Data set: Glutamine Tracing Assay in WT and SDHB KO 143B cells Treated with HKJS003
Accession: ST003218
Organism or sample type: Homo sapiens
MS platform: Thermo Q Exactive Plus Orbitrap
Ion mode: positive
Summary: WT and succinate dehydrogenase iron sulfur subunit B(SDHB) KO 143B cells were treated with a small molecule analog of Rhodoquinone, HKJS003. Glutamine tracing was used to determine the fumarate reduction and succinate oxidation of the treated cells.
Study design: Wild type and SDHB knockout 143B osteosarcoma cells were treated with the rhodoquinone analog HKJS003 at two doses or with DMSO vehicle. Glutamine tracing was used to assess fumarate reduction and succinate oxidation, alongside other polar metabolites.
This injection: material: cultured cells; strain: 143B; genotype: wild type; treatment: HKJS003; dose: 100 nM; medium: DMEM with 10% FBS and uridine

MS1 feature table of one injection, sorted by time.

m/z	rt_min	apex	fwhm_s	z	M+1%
130.163	10.58	5.5e4	35	-	-
158.922	10.58	4.1e4	25	-	-
322.874	10.58	4.0e4	19	-	-
180.045	10.58	3.3e4	15	-	-
238.038	10.61	1.0e5	12	-	-
708.512	10.63	8.6e4	19	-	-
128.954	10.63	7.3e4	28	-	-
330.073	10.66	1.3e5	41	-	-
223.955	10.66	4.0e4	20	-	-
128.082	10.66	3.6e4	36	-	-
220.133	10.66	3.5e4	35	-	-
124.059	10.66	3.4e4	17	-	-
158.081	10.66	3.4e4	102	-	-
196.133	10.66	3.3e4	22	-	-
333.300	10.66	2.9e4	9	-	-
193.122	10.66	2.5e4	10	-	-
136.112	10.68	5.4e4	180	-	-
399.250	10.68	5.3e4	138	-	-
107.079	10.68	3.9e4	10	-	-
120.091	10.68	3.9e4	9	-	-
204.087	10.68	3.7e4	33	-	-
101.060	10.68	3.6e4	20	-	-
180.138	10.68	3.6e4	51	-	-
200.128	10.68	3.2e4	10	-	-
182.081	10.68	2.7e4	17	-	-
241.216	10.71	4.2e4	58	-	-
394.017	10.71	3.7e4	16	-	-
186.197	10.71	2.9e4	13	-	-
133.101	10.71	2.7e4	16	-	-
146.165	10.73	2.8e5	25	-	-
205.155	10.73	1.7e5	12	-	-
288.134	10.73	8.0e4	12	-	-
259.093	10.73	6.7e4	13	-	-
636.140	10.73	5.3e4	7	-	-
283.117	10.73	5.0e4	7	-	-
259.191	10.73	3.8e4	59	-	-
178.159	10.73	3.8e4	33	-	-
676.092	10.75	2.0e5	13	1	64
641.157	10.75	1.8e5	12	1	35
277.103	10.75	1.7e5	12	-	-
640.159	10.75	1.7e5	12	-	-
287.137	10.75	7.7e4	12	-	-
635.142	10.75	5.3e4	12	-	-
312.098	10.75	4.9e4	20	-	-
444.032	10.75	4.5e4	36	-	-
309.166	10.75	3.5e4	6	-	-
225.185	10.75	3.3e4	22	-	-
150.059	10.75	3.0e4	25	-	-
675.094	10.78	2.5e5	13	-	-
206.152	10.78	1.9e5	17	-	-
645.176	10.78	1.3e5	10	-	-
679.114	10.78	1.2e5	17	-	-
312.599	10.78	4.8e4	12	-	-
613.160	10.80	4.5e5	13	-	-
614.158	10.80	3.0e5	12	1	48
681.108	10.80	1.9e5	13	1	58
680.111	10.80	1.9e5	15	-	-
674.096	10.80	1.7e5	15	-	-
622.188	10.80	1.4e5	12	-	-
646.173	10.80	1.3e5	12	1	54
262.051	10.80	1.2e5	20	-	-
617.171	10.80	1.1e5	12	-	-
670.078	10.80	6.5e4	13	-	-
143.082	10.80	5.7e4	217	-	-
167.082	10.80	2.8e4	17	-	-
167.093	10.80	2.8e4	19	-	-
263.088	10.83	2.6e5	13	-	-
671.076	10.83	6.1e4	15	-	-
669.079	10.83	4.7e4	13	-	-
127.123	10.83	3.9e4	7	-	-
245.077	10.85	1.1e5	15	-	-
250.069	10.85	5.4e4	13	-	-
206.654	10.85	5.2e4	13	-	-
252.082	10.85	4.9e4	10	-	-
253.079	10.85	4.7e4	10	-	-
394.353	10.85	4.4e4	99	-	-
258.207	10.85	4.1e4	94	-	-
159.100	10.85	3.9e4	17	-	-
313.322	10.85	2.8e4	17	-	-
192.102	10.85	2.8e4	15	-	-
118.091	10.88	4.4e4	31	-	-
149.096	10.88	4.0e4	61	-	-
253.085	10.88	4.0e4	9	-	-
269.101	10.88	3.9e4	7	-	-
248.237	10.88	3.7e4	51	-	-
506.944	10.90	2.1e5	16	1	25
91.054	10.90	5.3e4	13	-	-
160.133	10.90	3.9e4	70	-	-
180.045	10.90	3.9e4	16	-	-
227.201	10.90	3.8e4	73	-	-
524.956	10.90	3.8e4	10	-	-
72.045	10.90	3.3e4	19	-	-
212.085	10.90	3.2e4	15	-	-
240.143	10.90	3.0e4	13	-	-
547.972	10.92	4.2e5	15	1	24
530.034	10.92	2.8e5	15	1	14
259.021	10.92	2.1e5	20	-	-
523.972	10.92	1.6e5	16	1	22
299.014	10.92	8.3e4	23	-	-
271.054	10.92	8.2e4	13	-	-
268.104	10.92	6.4e4	23	-	-
277.032	10.92	6.4e4	16	-	-
244.024	10.92	4.5e4	10	-	-
164.921	10.92	4.5e4	10	-	-
120.091	10.92	4.2e4	25	-	-
144.066	10.92	4.0e4	86	-	-
156.133	10.92	4.0e4	26	-	-
313.176	10.92	3.9e4	28	-	-
212.106	10.92	3.5e4	12	-	-
279.102	10.92	3.4e4	25	-	-
143.118	10.92	3.4e4	23	-	-
150.027	10.92	3.0e4	9	-	-
133.080	10.92	2.8e4	9	-	-
109.065	10.92	2.6e4	10	-	-
506.959	10.95	2.3e5	20	-	-
142.939	10.95	7.6e4	16	-	-
166.015	10.95	7.5e4	12	-	-
202.997	10.95	5.1e4	13	-	-
183.965	10.95	5.0e4	9	-	-
322.090	10.95	4.0e4	23	-	-
528.925	10.95	3.4e4	12	-	-
205.086	10.95	3.1e4	7	-	-
111.044	10.95	2.7e4	25	-	-
528.942	10.97	7.1e4	15	-	-
604.922	10.97	5.7e4	15	-	-
552.003	10.97	4.8e4	15	-	-
257.153	10.97	4.1e4	22	-	-
138.066	10.97	3.7e4	17	-	-
626.904	10.97	3.7e4	13	-	-
161.096	10.97	3.1e4	17	-	-
358.234	10.97	2.7e4	9	-	-
255.232	11.00	3.6e4	9	-	-
123.092	11.00	2.8e4	17	-	-
297.057	11.02	6.2e4	10	-	-
289.981	11.02	4.0e4	13	-	-
375.224	11.02	4.0e4	7	-	-
220.206	11.02	3.6e4	99	-	-
168.978	11.02	3.3e4	26	-	-
170.154	11.02	2.7e4	9	-	-
213.094	11.02	2.4e4	17	-	-
331.007	11.05	5.0e4	13	-	-
74.103	11.05	3.8e4	7	-	-
236.998	11.05	3.7e4	7	-	-
150.128	11.05	3.5e4	41	-	-
165.102	11.05	3.2e4	47	-	-
167.118	11.05	2.9e4	32	-	-
220.170	11.07	4.7e4	121	-	-
101.060	11.07	4.5e4	15	-	-
97.040	11.07	3.8e4	105	-	-
120.056	11.07	2.2e4	15	-	-
180.138	11.09	3.8e4	38	-	-
132.166	11.09	3.3e4	49	-	-
163.123	11.09	3.0e4	16	-	-
362.985	11.12	3.3e5	23	-	-
350.327	11.12	6.5e4	155	-	-
130.164	11.12	5.8e4	45	-	-
403.999	11.12	5.3e4	13	-	-
133.086	11.12	4.8e4	74	-	-
118.091	11.12	4.7e4	20	-	-
154.098	11.12	4.2e4	44	-	-
460.950	11.12	4.0e4	22	-	-
244.191	11.12	4.0e4	52	-	-
298.188	11.12	3.7e4	10	-	-
377.229	11.12	3.4e4	31	-	-
382.960	11.12	3.3e4	12	-	-
446.028	11.12	3.2e4	10	-	-
322.993	11.14	2.6e5	17	-	-
384.967	11.14	1.8e5	33	-	-
341.004	11.14	1.6e5	17	-	-
386.061	11.14	1.1e5	17	-	-
400.970	11.14	8.2e4	17	-	-
133.100	11.14	6.0e4	12	-	-
164.128	11.14	3.7e4	28	-	-
160.097	11.14	2.8e4	9	-	-
272.222	11.14	2.7e4	16	-	-
141.066	11.19	3.1e4	12	-	-
175.090	11.19	2.8e4	19	-	-
611.185	11.19	2.7e4	22	-	-
484.990	11.22	3.7e5	16	1	10
483.992	11.22	1.7e5	16	-	-
147.076	11.22	6.8e4	17	-	-
221.075	11.22	4.6e4	147	-	-
606.085	11.22	4.3e4	9	-	-
184.133	11.22	3.4e4	65	-	-
196.133	11.22	3.3e4	62	-	-
110.097	11.22	3.2e4	19	-	-
272.186	11.22	2.9e4	26	-	-
440.963	11.24	6.2e4	22	-	-
150.078	11.24	2.8e4	16	-	-
229.236	11.24	2.7e4	17	-	-
345.080	11.26	1.8e5	64	-	-
119.086	11.26	6.9e4	232	-	-
406.949	11.26	5.3e4	41	-	-
506.972	11.26	3.6e4	6	-	-
150.059	11.26	3.3e4	38	-	-
135.117	11.26	2.6e4	19	-	-
177.091	11.29	2.3e5	6	-	-
135.061	11.29	1.7e5	6	-	-
137.071	11.29	1.3e5	6	-	-
130.164	11.29	5.5e4	39	-	-
